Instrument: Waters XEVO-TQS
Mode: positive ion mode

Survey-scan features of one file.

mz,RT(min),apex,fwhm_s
389.169,0.37,9.7e6,22
686.371,0.37,9.0e6,19
363.242,0.42,7.7e6,16
541.966,0.42,7.6e6,16
363.114,0.53,7.9e6,19
750.570,0.84,1.2e7,16
751.274,0.84,1.1e7,16
750.826,0.90,1.7e7,16
751.082,0.90,1.7e7,16
750.890,0.90,1.7e7,28
751.018,0.90,1.6e7,19
750.762,0.90,1.6e7,16
751.146,0.90,1.5e7,19
751.210,0.90,1.4e7,25
831.858,0.95,1.7e7,19
759.659,0.95,1.6e7,35
759.915,0.95,1.6e7,16
759.339,0.95,1.6e7,28
759.787,0.95,1.5e7,38
759.275,0.95,1.5e7,38
757.483,0.95,1.5e7,25
759.467,0.95,1.5e7,35
759.979,0.95,1.4e7,63
686.883,0.95,1.4e7,60
760.171,0.95,1.3e7,19
760.043,0.95,1.3e7,41
760.235,0.95,1.2e7,28
686.819,0.95,1.2e7,38
686.755,0.95,1.2e7,66
832.114,0.95,1.2e7,19
760.299,0.95,1.1e7,19
570.643,1.00,1.7e7,89
485.700,1.00,1.7e7,89
570.131,1.00,1.7e7,95
570.195,1.00,1.6e7,95
402.548,1.00,1.5e7,92
401.971,1.00,1.4e7,89
488.133,1.00,1.4e7,92
488.453,1.00,1.3e7,92
488.069,1.00,1.3e7,85
157.935,1.00,1.0e7,47
157.807,1.00,9.7e6,47
570.323,1.05,1.7e7,92
460.159,1.05,1.7e7,89
460.095,1.05,1.6e7,92
570.067,1.05,1.5e7,89
326.241,1.05,1.4e7,95
326.369,1.05,1.4e7,101
326.433,1.05,1.4e7,95
460.480,1.11,1.6e7,89
460.223,1.16,1.7e7,92
488.197,1.16,1.4e7,82
267.922,1.16,1.2e7,218
457.663,1.16,1.1e7,82
363.307,1.16,8.1e6,51
571.283,1.16,7.7e6,35
686.435,1.21,7.4e6,32
169.715,1.27,1.6e7,16
542.222,1.27,9.5e6,73
542.350,1.27,9.1e6,76
402.676,1.27,8.9e6,63
686.371,1.27,7.8e6,19
362.794,1.32,1.4e7,92
326.113,1.32,1.3e7,95
388.720,1.32,1.2e7,85
571.539,1.32,9.5e6,60
363.114,1.32,8.8e6,63
535.757,1.32,7.8e6,28
268.114,1.37,1.5e7,92
326.561,1.37,1.2e7,92
268.562,1.37,1.1e7,85
388.784,1.37,8.9e6,85
429.945,1.37,7.4e6,38
570.707,1.42,1.2e7,92
389.361,1.42,9.3e6,89
389.489,1.42,8.9e6,89
140.393,1.42,8.6e6,19
335.204,1.42,7.9e6,22
488.709,1.42,7.9e6,25
460.543,1.48,1.5e7,92
268.178,1.48,1.5e7,95
516.746,1.48,1.3e7,85
460.672,1.48,1.3e7,89
267.858,1.48,1.3e7,95
139.497,1.48,1.1e7,35
542.478,1.48,1.1e7,82
389.297,1.48,9.9e6,89
180.663,1.48,9.2e6,57
430.009,1.48,8.9e6,28
181.303,1.48,8.3e6,54
430.073,1.48,8.1e6,54
571.347,1.48,7.7e6,44
571.155,1.48,7.6e6,41
335.396,1.48,7.4e6,41
158.255,1.48,7.1e6,19
460.352,1.53,1.7e7,89
488.389,1.53,1.2e7,85
488.517,1.53,1.1e7,95
570.899,1.53,9.7e6,57
430.201,1.53,9.5e6,82
